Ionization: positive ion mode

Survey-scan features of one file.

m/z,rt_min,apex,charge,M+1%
534.177,11.45,4.3e1,-,-
533.189,11.45,3.5e1,-,-
1065.350,11.46,6.9e1,-,-
467.100,11.46,4.8e1,-,-
563.137,11.46,4.6e1,-,-
1035.389,11.46,4.2e1,-,-
410.171,11.46,3.9e1,-,-
534.190,11.46,3.9e1,-,-
1004.437,11.46,3.7e1,1,73
370.137,11.46,3.6e1,-,-
472.122,11.46,2.8e1,-,-
1570.551,11.46,2.3e1,-,-
282.083,11.46,1.8e1,-,-
560.151,11.47,3.9e1,-,-
275.193,11.47,3.7e1,-,-
532.178,11.47,3.3e1,-,-
1459.699,11.47,3.2e1,1,90
266.601,11.47,2.3e1,-,-
529.211,11.48,6.7e1,-,-
471.124,11.48,5.9e1,-,-
1036.385,11.48,5.2e1,1,70
508.250,11.48,3.4e1,-,-
413.184,11.48,3.3e1,-,-
473.133,11.48,3.2e1,-,-
1006.449,11.49,2.0e1,-,-
1025.508,11.50,6.9e1,1,102
525.746,11.50,4.9e1,-,-
1057.491,11.50,4.7e1,-,-
574.215,11.50,3.0e1,-,-
541.234,11.50,2.0e1,-,-
540.721,11.51,3.6e1,-,-
546.763,11.52,6.7e1,-,-
502.295,11.52,3.9e1,-,-
278.615,11.52,3.7e1,-,-
1070.498,11.52,1.6e1,-,-
576.222,11.53,3.6e1,-,-
1123.502,11.53,3.5e1,-,-
808.895,11.53,3.3e1,-,-
808.409,11.53,3.2e1,-,-
1079.440,11.53,1.9e1,-,-
1061.562,11.53,8.2e1,-,-
288.620,11.53,6.3e1,-,-
453.226,11.53,4.4e1,-,-
634.163,11.53,4.2e1,-,-
288.123,11.53,3.8e1,-,-
603.208,11.53,3.0e1,-,-
597.257,11.53,2.8e1,-,-
1155.428,11.53,2.4e1,-,-
1098.497,11.53,2.3e1,-,-
143.964,11.53,1.5e1,-,-
601.223,11.54,6.4e1,-,-
523.799,11.54,4.5e1,-,-
806.401,11.54,4.3e1,2,120
1122.515,11.54,4.3e1,-,-
1120.495,11.54,4.2e1,1,86
287.121,11.54,3.8e1,-,-
574.227,11.54,3.8e1,-,-
562.259,11.54,3.7e1,-,-
1153.448,11.54,2.4e1,-,-
184.981,11.54,2.2e1,-,-
158.008,11.54,1.7e1,-,-
278.113,11.54,1.5e1,-,-
112.522,11.54,1.4e1,-,-
632.157,11.55,6.5e1,-,-
619.217,11.55,6.2e1,-,-
289.616,11.55,2.6e1,-,-
596.275,11.56,5.3e1,-,-
804.398,11.56,2.1e1,-,-
638.172,11.56,1.8e1,-,-
1152.423,11.57,3.6e1,-,-
1148.419,11.58,3.6e1,-,-
571.211,11.59,7.2e1,-,-
545.238,11.59,6.4e1,-,-
1075.422,11.59,1.9e1,-,-
1147.431,11.59,5.4e1,-,-
405.245,11.59,4.7e1,-,-
516.289,11.59,4.0e1,-,-
1057.029,11.59,3.2e1,-,-
141.964,11.59,3.0e1,-,-
355.264,11.60,7.3e1,-,-
610.205,11.60,6.8e1,-,-
573.205,11.60,3.2e1,-,-
406.157,11.60,3.1e1,-,-
229.142,11.60,2.4e1,-,-
130.973,11.60,1.8e1,-,-
904.538,11.60,1.5e1,-,-
1124.476,11.60,1.5e1,-,-
511.219,11.61,9.1e1,-,-
1082.472,11.61,8.5e1,1,95
799.373,11.61,8.1e1,-,-
801.889,11.61,7.9e1,-,-
286.113,11.61,5.7e1,2,34
1085.479,11.61,5.5e1,1,46
336.251,11.61,5.4e1,-,-
1058.015,11.61,5.3e1,-,-
1046.577,11.61,4.9e1,-,-
309.017,11.61,4.1e1,-,-
406.164,11.61,4.0e1,-,-
1073.433,11.61,1.4e1,-,-
802.377,11.62,5.5e1,1,64
553.246,11.62,5.3e1,-,-
309.201,11.62,4.3e1,-,-
572.208,11.62,3.2e1,-,-
541.247,11.62,2.7e1,-,-
570.202,11.63,4.2e1,-,-
584.241,11.63,2.1e1,-,-
621.232,11.63,1.7e1,-,-
619.239,11.66,5.0e1,-,-
110.024,11.66,3.6e1,-,-
677.323,11.66,1.4e1,-,-
128.955,11.67,2.5e1,-,-
182.969,11.69,3.2e1,-,-
186.961,11.69,3.0e1,-,-
313.266,11.69,1.7e1,-,-
583.366,11.69,1.5e1,-,-
158.003,11.70,2.3e1,-,-
478.269,11.71,4.8e1,-,-
184.988,11.71,3.2e1,-,-
130.972,11.72,2.3e1,-,-
113.969,11.73,4.1e1,-,-
141.002,11.73,2.1e1,-,-
113.021,11.73,1.6e1,-,-
143.965,11.75,2.3e1,-,-
521.322,11.75,2.1e1,-,-
332.320,11.76,2.2e1,-,-
521.299,11.77,2.1e1,-,-
504.242,11.78,3.3e1,-,-
335.141,11.78,2.5e1,-,-
350.137,11.78,2.0e1,-,-
1103.981,11.78,1.8e1,-,-
115.969,11.79,2.4e1,-,-
494.298,11.80,3.7e1,-,-
158.001,11.81,2.3e1,-,-
158.965,11.81,6.8e1,-,-
141.966,11.81,5.2e1,-,-
1102.972,11.82,2.2e1,2,89
112.522,11.82,1.8e1,-,-
313.260,11.83,2.4e1,-,-
498.325,11.86,3.5e1,-,-
1013.452,11.86,2.4e1,-,-
415.198,11.86,1.4e1,-,-
447.235,11.87,1.6e1,-,-
261.221,11.87,1.4e1,-,-
143.963,11.88,2.6e1,-,-
529.220,11.89,7.7e1,-,-
253.044,11.89,3.9e1,-,-
130.974,11.91,2.3e1,-,-
165.985,11.91,1.6e1,-,-
113.023,11.92,2.1e1,-,-
223.981,11.93,2.1e1,-,-
112.969,11.96,1.4e1,-,-
182.968,11.97,4.3e1,-,-
545.351,11.97,1.9e1,-,-
112.518,11.97,1.8e1,-,-
145.955,11.97,1.5e1,-,-
154.979,12.00,2.7e1,-,-
113.019,12.01,2.2e1,-,-
356.139,12.02,3.6e1,-,-
115.969,12.02,2.2e1,-,-
112.524,12.02,1.9e1,-,-
703.338,12.02,1.5e1,-,-
186.972,12.03,3.7e1,-,-
113.969,12.03,4.7e1,-,-
331.273,12.03,3.6e1,-,-
357.253,12.05,7.4e1,-,-
335.262,12.05,7.2e1,-,-
396.311,12.05,3.3e1,-,-
410.338,12.05,2.3e1,-,-
139.992,12.06,4.7e1,-,-
115.974,12.06,2.5e1,-,-
165.985,12.07,2.1e1,-,-
143.963,12.08,3.7e1,-,-
140.999,12.10,2.0e1,-,-
158.963,12.11,5.8e1,-,-
141.972,12.11,4.7e1,-,-
619.248,12.12,6.0e1,-,-
650.166,12.12,2.9e1,-,-
907.486,12.12,2.0e1,-,-
436.257,12.13,8.0e1,1,33
110.023,12.14,3.7e1,-,-
337.262,12.14,3.4e1,-,-
653.179,12.14,3.3e1,-,-
128.954,12.14,2.5e1,-,-
130.972,12.14,1.6e1,-,-
113.019,12.14,2.5e1,-,-
161.099,12.14,1.5e1,-,-
619.240,12.15,6.5e1,-,-
297.132,12.16,5.0e1,-,-
595.217,12.17,3.0e1,-,-
592.224,12.17,1.7e1,-,-
591.227,12.18,1.9e1,-,-
620.248,12.18,1.5e1,-,-
296.133,12.19,4.2e1,-,-
275.621,12.19,2.2e1,2,45
297.633,12.19,1.6e1,-,-
186.973,12.19,3.6e1,-,-
525.771,12.19,1.9e1,-,-
480.286,12.20,4.7e1,-,-
513.271,12.21,1.8e1,-,-
140.959,12.21,1.5e1,-,-
